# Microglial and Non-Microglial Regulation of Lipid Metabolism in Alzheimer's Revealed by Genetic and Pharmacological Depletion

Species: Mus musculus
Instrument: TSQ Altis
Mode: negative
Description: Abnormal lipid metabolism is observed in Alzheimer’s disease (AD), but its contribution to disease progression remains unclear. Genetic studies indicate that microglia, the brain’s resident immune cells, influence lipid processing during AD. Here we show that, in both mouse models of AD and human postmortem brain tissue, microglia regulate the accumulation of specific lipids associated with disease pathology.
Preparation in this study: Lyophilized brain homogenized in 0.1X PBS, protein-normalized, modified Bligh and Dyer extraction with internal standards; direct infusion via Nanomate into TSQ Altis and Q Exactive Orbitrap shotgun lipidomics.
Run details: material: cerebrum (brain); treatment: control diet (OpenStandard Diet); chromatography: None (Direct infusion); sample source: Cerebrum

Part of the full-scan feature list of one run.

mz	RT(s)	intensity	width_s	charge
833.8	16	1.1e5	4	-
648.7	16	1.0e5	11	-
904.6	16	1.0e5	5	-
831.3	16	1.0e5	4	-
935.5	16	9.2e4	12	-
668.3	16	8.7e4	5	-
928.2	16	8.3e4	4	-
634.8	16	8.1e4	4	-
869.3	16	6.8e4	10	-
995.2	16	3.2e4	4	-
812.9	17	1.4e5	3	-
726.1	17	1.3e5	14	-
742.2	17	1.2e5	3	-
755.6	17	1.2e5	6	-
631.7	17	1.1e5	3	-
646.7	17	1.1e5	9	-
623.1	17	9.6e4	12	-
819.9	17	9.4e4	3	-
927.5	17	8.4e4	5	-
969.7	17	8.1e4	9	-
680.8	17	7.6e4	4	-
506.4	17	6.8e4	8	-
900.3	17	6.6e4	5	-
882.9	17	6.5e4	3	-
918.1	17	6.4e4	6	-
525.7	17	1.4e5	9	-
716.2	17	1.1e5	4	-
656.2	17	1.0e5	2	-
677.1	17	9.6e4	3	-
799.1	17	9.0e4	2	-
512.9	17	8.9e4	3	-
930.7	17	8.2e4	4	-
633.9	17	8.1e4	4	-
593.1	17	6.6e4	8	-
892.2	17	6.5e4	3	-
944.3	17	6.2e4	5	-
990.0	17	5.5e4	4	-
584.8	18	1.3e5	11	-
648.9	18	1.0e5	3	-
712.3	18	1.0e5	4	-
966.2	18	9.3e4	3	-
695.9	18	9.1e4	11	-
953.1	18	8.4e4	13	-
959.1	18	7.4e4	2	1
838.1	18	7.1e4	6	-
978.1	18	6.6e4	10	-
998.3	18	6.6e4	10	-
880.1	18	6.3e4	7	-
811.7	18	1.5e5	4	-
570.6	18	1.2e5	6	-
621.6	18	1.1e5	5	-
900.0	18	1.0e5	7	-
733.3	18	9.9e4	8	-
683.7	18	9.4e4	7	-
696.8	18	9.3e4	5	-
636.6	18	9.1e4	4	-
976.0	18	7.8e4	5	-
551.5	18	7.3e4	7	-
706.3	18	7.1e4	13	-
888.2	18	5.5e4	3	-
913.0	18	5.5e4	7	-
785.0	19	1.4e5	6	-
700.1	19	1.4e5	4	-
856.6	19	1.2e5	3	-
714.9	19	1.1e5	5	-
616.8	19	8.7e4	9	-
860.3	19	8.6e4	6	-
932.2	19	6.1e4	5	-
994.4	19	6.0e4	5	-
728.0	19	1.7e5	6	-
677.4	19	1.1e5	13	-
875.2	19	1.1e5	4	-
593.5	19	1.1e5	15	-
707.1	19	1.1e5	8	-
741.1	19	9.3e4	9	-
899.4	19	8.8e4	7	-
934.9	19	8.4e4	3	-
914.2	19	7.9e4	3	-
992.3	19	5.6e4	8	-
974.0	19	5.1e4	9	-
657.5	20	1.1e5	4	-
633.2	20	1.1e5	6	-
864.4	20	1.1e5	2	-
655.7	20	9.2e4	10	-
858.9	20	8.8e4	3	-
681.9	20	8.7e4	6	-
960.4	20	8.5e4	10	-
614.7	20	8.3e4	10	-
986.3	20	8.0e4	4	-
919.5	20	8.0e4	7	-
590.3	20	7.9e4	9	-
877.7	20	7.8e4	6	-
983.1	20	7.4e4	4	1
630.3	20	6.8e4	8	-
625.4	20	6.3e4	3	-
704.5	20	1.5e5	3	-
729.5	20	1.4e5	12	-
725.6	20	1.3e5	9	-
695.4	20	1.2e5	14	-
859.7	20	9.6e4	4	-
799.5	20	9.6e4	7	-
842.0	20	8.2e4	6	-
927.1	20	7.3e4	3	-
954.9	20	6.8e4	6	-
957.4	20	6.4e4	7	-
952.4	20	6.3e4	7	-
921.5	20	6.2e4	5	-
508.0	20	5.8e4	9	-
745.0	21	1.7e5	5	-
720.9	21	1.6e5	10	-
685.8	21	1.1e5	8	-
802.1	21	1.1e5	3	-
734.1	21	1.0e5	5	-
603.1	21	9.9e4	2	-
905.1	21	9.8e4	8	-
622.2	21	9.7e4	6	-
758.1	21	8.6e4	7	-
662.2	21	7.9e4	7	-
904.2	21	7.0e4	5	-
991.4	21	4.5e4	6	-
711.8	21	1.2e5	5	-
727.2	21	1.2e5	8	-
604.8	21	1.0e5	10	-
610.6	21	1.0e5	5	-
966.8	21	8.5e4	4	-
964.6	21	7.8e4	10	1
971.8	21	7.7e4	5	-
696.4	22	9.8e4	7	-
869.9	22	7.3e4	7	-
997.9	22	7.2e4	3	-
580.1	22	6.6e4	5	-
946.6	22	5.4e4	4	-
670.8	22	1.6e5	5	-
826.6	22	1.2e5	17	-
989.1	22	1.1e5	3	-
638.6	22	1.0e5	13	-
920.8	22	8.9e4	4	-
909.7	22	8.3e4	4	-
968.3	22	5.7e4	3	-
772.1	23	1.3e5	4	-
634.5	23	1.1e5	7	-
656.8	23	1.0e5	4	-
719.5	23	8.6e4	9	-
743.3	23	8.5e4	3	-
921.1	23	7.4e4	10	-
819.1	23	7.1e4	7	-
955.6	23	6.1e4	10	-
997.0	23	5.1e4	3	-
672.6	23	1.2e5	3	-
591.6	23	1.1e5	20	-
695.7	23	1.1e5	3	-
898.3	23	9.9e4	9	-
940.3	23	9.0e4	4	-
945.9	23	8.5e4	11	-
949.5	23	8.1e4	8	-
911.5	23	8.0e4	2	-
988.2	23	7.7e4	7	-
639.1	23	7.3e4	8	-
933.7	23	7.0e4	13	-
500.4	24	1.3e5	8	-
716.9	24	1.2e5	12	-
725.2	24	1.2e5	3	-
868.7	24	1.1e5	14	-
689.3	24	1.1e5	11	-
872.1	24	1.1e5	5	-
871.5	24	9.9e4	12	-
855.7	24	9.1e4	5	-
620.3	24	8.6e4	4	-
799.0	24	7.1e4	4	-
962.8	24	6.3e4	2	-
983.5	24	5.5e4	4	-
520.1	24	4.9e4	6	-
964.2	24	1.0e5	4	-
828.4	24	9.0e4	3	-
621.3	24	8.9e4	3	-
896.8	24	7.1e4	11	-
981.3	24	5.4e4	9	-
754.6	25	1.4e5	10	1
599.3	25	1.3e5	4	-
681.3	25	1.2e5	11	-
749.8	25	1.2e5	5	-
943.8	25	1.2e5	7	-
879.6	25	1.1e5	10	-
647.2	25	1.0e5	5	-
804.3	25	9.9e4	4	-
931.8	25	9.2e4	8	-
668.3	25	9.0e4	4	-
699.6	25	8.7e4	6	-
604.3	25	8.1e4	10	-
513.9	25	7.5e4	3	-
948.4	25	7.2e4	5	-
871.1	25	6.1e4	3	-
673.1	25	1.3e5	3	-
722.1	25	1.1e5	4	-
691.5	25	1.0e5	14	-
614.3	25	9.2e4	18	-
692.2	25	7.8e4	7	-
981.9	25	7.0e4	4	-
508.5	25	6.2e4	5	-
713.0	26	1.3e5	5	-
734.6	26	9.7e4	6	-
925.9	26	8.8e4	6	-
992.6	26	8.5e4	4	-
608.2	26	8.4e4	4	-
897.7	26	7.0e4	5	-
724.3	26	1.4e5	6	-
642.5	26	9.1e4	6	-
646.2	26	7.6e4	6	-
630.4	26	5.2e4	4	-
737.6	27	2.2e5	4	-
693.2	27	2.2e5	5	-
695.3	27	1.2e5	4	-
675.3	27	1.2e5	3	-
781.3	27	1.2e5	8	-
552.4	27	1.1e5	8	-
703.7	27	1.1e5	5	-
984.7	27	7.8e4	4	-
979.1	27	7.3e4	5	-
916.4	27	5.6e4	6	-
814.6	27	1.4e5	8	-
641.0	27	9.5e4	7	-
734.2	27	8.8e4	4	-
924.2	27	8.3e4	3	-
586.6	28	1.6e5	13	-
659.9	28	1.2e5	2	-
638.9	28	1.0e5	3	-
841.9	28	9.4e4	4	-
618.3	28	9.0e4	8	-
